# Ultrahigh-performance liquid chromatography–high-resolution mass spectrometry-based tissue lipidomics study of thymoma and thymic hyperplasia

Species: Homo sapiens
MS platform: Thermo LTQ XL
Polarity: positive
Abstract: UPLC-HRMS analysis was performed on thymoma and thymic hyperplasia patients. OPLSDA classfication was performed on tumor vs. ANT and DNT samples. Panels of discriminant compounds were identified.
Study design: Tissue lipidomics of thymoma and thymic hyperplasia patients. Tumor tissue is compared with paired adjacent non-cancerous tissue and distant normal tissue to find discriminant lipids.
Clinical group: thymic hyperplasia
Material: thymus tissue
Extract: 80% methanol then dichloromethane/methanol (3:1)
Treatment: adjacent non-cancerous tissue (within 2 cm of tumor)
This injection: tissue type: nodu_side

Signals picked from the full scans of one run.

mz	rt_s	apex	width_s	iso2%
172.094	33	1.8e5	5	-
344.227	33	1.5e5	5	-
310.912	33	1.4e5	4	-
126.021	33	1.2e5	6	-
446.885	33	1.0e5	4	-
102.127	33	2.5e6	4	1
218.211	33	1.4e6	5	-
275.212	33	1.1e6	5	-
174.938	33	9.8e5	4	-
132.101	33	7.5e5	6	-
262.238	33	5.4e5	5	-
340.157	33	2.6e5	4	16
116.070	33	2.4e5	7	-
127.122	33	2.3e5	6	-
139.050	33	1.2e5	6	-
147.076	33	1.1e5	7	-
215.125	33	9.5e4	4	-
104.106	34	1.4e7	4	-
246.243	34	1.2e6	5	-
290.269	34	4.3e5	4	-
166.086	34	2.1e5	6	-
112.086	34	1.7e5	4	-
490.278	34	1.2e5	4	-
273.167	34	9.1e4	4	-
425.136	35	2.4e6	4	2
100.075	35	9.0e5	6	-
409.162	35	5.4e5	4	-
404.207	36	3.6e6	6	1
437.192	36	5.7e5	5	4
387.180	36	4.3e5	4	-
518.309	36	3.1e5	5	-
488.299	36	2.4e5	10	3
811.306	36	1.3e5	4	12
453.167	37	3.7e6	6	3
100.075	37	9.1e5	11	-
839.340	37	7.7e5	4	8
170.066	37	1.3e5	13	-
228.196	37	8.8e4	4	-
867.372	38	1.2e6	4	7
660.444	38	1.1e5	5	-
710.457	38	8.9e4	4	-
432.238	39	1.3e7	8	2
318.300	39	3.4e6	6	1
415.211	39	1.9e6	6	1
362.326	39	5.8e5	6	-
846.439	39	1.6e5	6	16
274.274	40	4.6e7	7	1
688.479	40	2.7e6	5	4
460.269	41	7.1e6	10	2
230.248	41	9.4e5	6	-
644.450	41	2.4e5	5	8
286.310	41	1.6e5	5	-
104.106	42	1.5e6	5	-
102.127	42	2.7e5	3	-
256.263	43	9.3e4	5	-
272.259	44	5.6e5	5	-
390.357	44	1.3e5	5	-
302.305	45	3.0e6	6	1
616.176	45	2.8e6	6	5
346.331	45	9.1e5	6	-
104.106	47	1.4e6	4	-
500.276	47	6.8e5	6	-
322.274	47	2.7e5	5	-
518.322	47	8.8e4	6	-
532.382	47	8.5e4	5	-
476.277	48	1.1e6	6	-
296.258	48	3.6e5	6	-
279.159	48	3.0e5	6	-
341.316	48	2.6e5	5	-
488.357	48	1.8e5	5	-
526.292	49	1.4e6	5	2
368.425	49	1.3e6	5	1
104.106	49	1.1e6	4	-
389.112	49	9.2e5	6	12
406.138	49	5.2e5	6	9
400.305	49	3.7e5	4	-
444.331	49	3.5e5	5	-
102.127	49	2.1e5	17	-
650.135	49	7.9e4	6	23
494.324	50	3.8e5	6	-
356.279	50	1.7e5	4	-
524.273	50	1.4e5	5	-
544.339	51	1.8e6	6	-
452.277	51	6.0e5	6	-
298.274	51	4.5e5	6	-
1003.578	51	3.4e5	5	-
502.292	52	1.2e7	5	-
520.339	52	5.7e6	5	3
324.290	52	6.0e5	5	-
374.362	52	2.7e5	5	-
570.353	52	7.7e4	5	-
1021.622	52	7.6e4	5	-
478.293	52	1.7e7	6	4
528.307	52	1.9e6	6	2
330.336	52	1.8e6	5	1
979.580	52	1.2e6	5	7
997.622	52	8.7e4	5	-
955.579	53	9.7e5	5	6
104.106	53	3.7e5	8	-
400.377	53	8.2e4	5	-
356.352	54	6.2e5	5	-
546.354	54	3.5e5	5	-
320.258	54	1.8e5	5	-
478.314	54	9.0e4	6	-
504.307	55	2.0e6	6	2
480.157	55	1.1e6	5	16
463.130	55	5.9e5	5	13
508.187	55	3.7e5	5	12
524.296	55	9.0e4	5	-
348.289	55	8.0e4	5	-
522.355	58	5.7e6	6	4
496.339	58	3.4e6	6	3
530.323	58	2.0e6	6	2
300.290	58	1.5e6	6	1
326.305	59	2.6e6	6	1
454.292	59	6.1e5	7	1
480.308	60	1.1e7	7	4
548.369	60	9.4e4	6	-
959.610	61	4.7e5	5	8
463.378	61	3.0e5	6	-
508.434	61	1.6e5	5	-
402.393	62	1.4e5	5	-
322.274	62	1.2e5	5	-
506.323	63	4.4e5	7	1
121.122	63	1.1e5	23	-
358.368	64	1.8e6	6	1
554.175	65	1.0e6	5	27
280.263	65	7.7e5	8	1
559.518	65	2.7e5	6	3
297.290	65	1.4e5	6	-
582.206	66	2.9e5	6	13
460.269	69	3.3e5	6	-
115.122	69	7.3e4	12	-
102.127	70	2.6e5	6	-
363.310	70	1.9e5	5	-
104.106	70	1.8e5	21	-
380.336	70	9.9e4	5	-
502.387	72	7.6e4	4	-
256.264	73	2.0e5	5	-
328.321	74	4.6e5	6	1
537.534	74	2.7e5	4	-
448.185	74	1.5e5	5	9
371.101	74	1.1e5	5	-
524.370	75	7.6e5	8	2
508.338	75	2.1e5	10	-
652.565	75	1.2e5	6	7
327.336	75	7.7e4	7	-
563.550	76	2.8e6	8	6
282.279	76	2.5e6	9	1
299.305	76	3.9e5	9	1
121.122	77	8.6e4	12	-
304.261	78	2.7e5	7	-
917.784	78	9.6e4	7	15
482.323	79	7.0e5	7	2
678.581	79	2.8e5	6	6
244.190	80	8.2e4	7	-
228.195	80	7.2e4	7	-
628.194	86	4.9e5	7	35
177.033	86	9.9e4	10	-
113.107	86	9.4e4	11	-
656.225	87	2.3e5	7	25
460.268	87	1.0e5	13	2
102.127	89	2.5e5	3	-
104.106	89	9.8e4	16	-
113.107	91	1.0e5	6	-
115.122	91	8.6e4	13	-
102.127	93	2.7e5	5	-
113.107	97	1.1e5	5	-
102.127	98	2.8e5	9	-
177.034	98	1.2e5	14	-
115.122	99	8.5e4	21	-
113.107	101	1.2e5	14	-
660.571	102	7.6e5	8	9
567.581	106	1.3e5	6	2
593.597	107	3.2e5	5	4
284.295	107	2.4e5	7	-
654.582	108	6.2e5	8	7
310.310	108	4.8e5	8	1
619.613	108	3.3e5	5	4
327.336	108	7.4e4	7	-
680.597	110	9.5e5	9	9
391.284	111	1.5e5	14	2
522.203	112	1.2e5	8	9
456.440	113	1.7e5	8	2
436.341	113	1.3e5	9	1
177.033	114	1.1e5	4	-
102.127	116	2.2e5	11	-
741.581	121	8.0e4	7	6
770.667	122	1.5e5	9	5
113.107	123	1.0e5	15	-
368.424	124	1.2e5	9	1
177.033	129	1.2e5	23	-
102.127	132	2.7e5	13	-
610.555	132	2.1e5	8	4
115.122	132	9.4e4	24	-
111.091	132	7.6e4	10	-
636.571	136	8.4e5	10	8
113.107	136	1.2e5	8	-
538.144	138	3.0e5	9	24
566.175	138	1.3e5	8	14
702.213	145	1.4e5	8	27
102.127	146	2.7e5	17	-
730.244	146	9.7e4	9	24
662.587	148	1.2e6	10	11
118.086	148	7.6e4	7	-
111.091	148	7.4e4	14	-
113.107	151	1.4e5	14	-
118.086	153	7.7e4	7	-
102.127	155	2.7e5	12	-
111.091	158	7.4e4	7	-
177.033	159	1.2e5	13	-
102.127	163	2.7e5	11	-
111.091	168	7.8e4	12	-
102.127	171	2.6e5	8	-
177.033	172	1.2e5	14	-
484.471	175	1.6e5	19	2
338.341	175	1.3e5	9	-
675.675	175	1.1e5	7	6
102.127	179	2.5e5	6	-
115.122	180	1.0e5	17	-
113.107	181	1.3e5	11	-
111.091	181	8.8e4	15	-
174.160	181	8.0e4	144	-
102.127	185	2.8e5	15	-
115.122	186	1.0e5	6	-
118.086	187	7.7e4	25	-
177.033	188	1.2e5	15	-
113.107	190	1.3e5	11	-
113.107	193	1.3e5	5	-
177.034	198	1.1e5	7	-
102.127	209	2.8e5	20	-
115.122	210	9.4e4	24	-
111.091	210	8.0e4	17	-
102.127	215	2.7e5	16	-
111.091	216	7.4e4	6	-
113.107	218	1.3e5	5	-
638.586	221	2.0e6	11	10
612.162	221	2.4e5	13	22
664.602	225	2.7e6	12	12
102.127	228	2.7e5	4	-
113.107	228	1.3e5	7	-
102.127	230	2.8e5	6	-
113.107	231	1.4e5	10	-
177.033	231	1.2e5	19	-
174.160	231	7.8e4	38	-
118.086	231	7.4e4	20	-
115.122	236	9.1e4	3	-
111.091	237	7.7e4	17	-
177.033	239	1.1e5	18	-
698.498	240	1.8e5	9	5
118.086	240	7.2e4	16	-
102.127	242	2.9e5	12	-
102.127	244	2.8e5	7	-
776.231	244	9.4e4	8	29
111.091	245	7.4e4	14	-
113.107	246	1.3e5	19	-
115.122	247	8.8e4	8	-
102.127	249	2.8e5	11	-
113.107	249	1.2e5	5	-
429.372	250	3.5e5	9	2
448.390	250	9.7e4	9	2
492.439	250	8.4e4	12	2
476.409	256	2.6e5	8	2
113.107	256	1.3e5	7	-
431.351	256	1.2e5	8	2
115.122	258	9.0e4	16	-
174.160	258	8.0e4	19	-
177.033	259	1.1e5	8	-
113.107	262	1.3e5	7	-
174.160	264	7.6e4	7	-
512.502	266	3.9e6	10	6
102.127	267	2.7e5	5	-
121.122	269	7.8e4	18	-
174.160	271	8.3e4	24	-
538.518	272	3.1e5	10	3
113.107	274	1.3e5	8	-
177.033	274	1.1e5	9	-
462.145	275	3.9e5	11	20
113.107	276	1.3e5	28	-
113.107	278	1.2e5	7	-
429.404	278	9.1e4	165	-
118.086	278	7.2e4	13	-
102.127	279	3.2e5	5	-
115.122	280	8.5e4	5	-
436.341	284	1.1e5	122	-
115.122	284	8.6e4	27	-
121.122	284	7.2e4	11	-
177.033	287	1.1e5	19	-
113.107	290	1.1e5	5	-
780.552	290	8.1e4	9	6
686.181	294	1.3e5	9	26
675.543	298	2.0e5	9	4
118.085	301	7.6e4	28	-
102.127	303	3.2e5	30	-
113.107	303	1.2e5	23	-
121.122	304	8.9e4	15	-
666.617	305	2.9e5	9	6
660.570	307	1.5e5	8	5
701.558	308	4.0e5	10	5
177.033	309	1.1e5	19	-
102.127	310	3.1e5	6	-
121.122	312	7.7e4	6	-
174.160	316	8.3e4	16	-
118.085	316	7.8e4	13	-
174.160	320	8.7e4	26	-
726.529	321	9.8e4	7	6
113.107	324	1.1e5	6	-
102.127	325	3.2e5	9	-
536.502	328	3.7e5	9	3
730.538	328	3.4e5	9	5
102.127	331	3.4e5	11	-
806.570	332	1.5e6	13	11
311.013	332	1.4e5	24	-
177.033	332	1.3e5	18	-
250.956	332	8.7e4	231	-
756.554	334	8.5e5	13	8
113.107	334	1.2e5	10	-
115.122	334	8.9e4	33	-
832.583	335	8.9e4	10	9
118.086	335	7.8e4	39	-
113.107	338	1.2e5	5	-
780.554	339	7.0e5	10	-
102.127	339	3.3e5	9	-
689.559	343	4.3e5	8	5
113.107	343	1.1e5	14	-
876.560	344	3.7e5	8	7
369.351	344	7.2e4	9	-
102.127	348	2.8e5	6	-
902.575	348	1.6e5	9	8
782.569	350	9.2e5	15	9
102.127	352	3.0e5	10	-
756.554	355	7.6e5	13	7
540.534	356	3.5e6	11	7
102.127	357	2.7e5	3	-
121.122	357	8.8e4	57	-
102.127	359	2.8e5	10	-
113.107	362	1.1e5	25	-
118.086	362	7.6e4	8	-
536.165	367	2.7e6	13	37
102.127	370	3.2e5	11	-
636.570	370	1.9e5	10	5
102.127	372	2.9e5	9	-
174.160	375	7.7e4	8	-
806.569	379	2.6e5	11	2
832.583	379	7.8e4	12	9
113.107	382	1.0e5	5	-
102.127	384	2.9e5	8	-
113.107	385	1.0e5	6	-
662.586	391	2.2e5	9	5
102.127	392	3.1e5	16	-
703.575	397	7.8e6	14	10
706.537	397	7.7e5	12	4
102.127	403	2.1e5	3	-
536.502	404	1.4e5	9	-
121.122	405	9.9e4	13	-
732.554	409	2.7e6	14	10
782.570	410	5.2e6	12	13
729.590	410	2.2e5	11	5
102.127	411	2.9e5	26	-
808.584	414	1.8e6	14	11
102.127	415	2.4e5	7	-
118.085	416	7.4e4	38	-
102.127	419	2.5e5	8	-
538.518	419	1.6e5	10	4
758.570	430	2.2e7	13	12
121.122	430	1.1e5	28	-
784.584	438	5.0e6	14	13
740.523	438	7.0e5	12	6
690.505	438	8.3e4	10	7
121.122	442	1.2e5	9	-
705.590	444	8.7e5	13	6
766.537	445	4.0e5	13	-
102.127	445	2.2e5	7	-
632.523	446	2.3e5	11	4
660.555	448	3.1e5	12	6
808.584	450	2.3e5	20	-
102.127	451	2.3e5	8	-
904.591	452	1.1e6	14	12
717.588	459	2.0e5	13	5
720.552	459	1.2e5	13	6
716.522	462	1.4e6	14	8
113.107	462	1.0e5	29	-
786.590	463	2.6e5	16	-
121.122	464	1.1e5	33	-
762.526	466	7.3e4	16	-
742.538	467	7.6e5	14	7
812.541	467	8.3e4	15	8
810.600	468	4.1e5	15	7
746.568	469	1.7e5	11	5
102.127	475	2.7e5	23	-
638.214	476	1.6e5	11	18
610.184	477	4.0e6	13	44
568.565	478	5.7e5	12	4
113.107	478	9.7e4	9	-
102.127	481	2.8e5	9	-
768.590	484	2.9e5	14	6
756.553	484	8.8e4	13	-
794.606	487	3.4e5	14	6
788.544	492	5.0e5	24	6
102.127	492	2.9e5	10	-
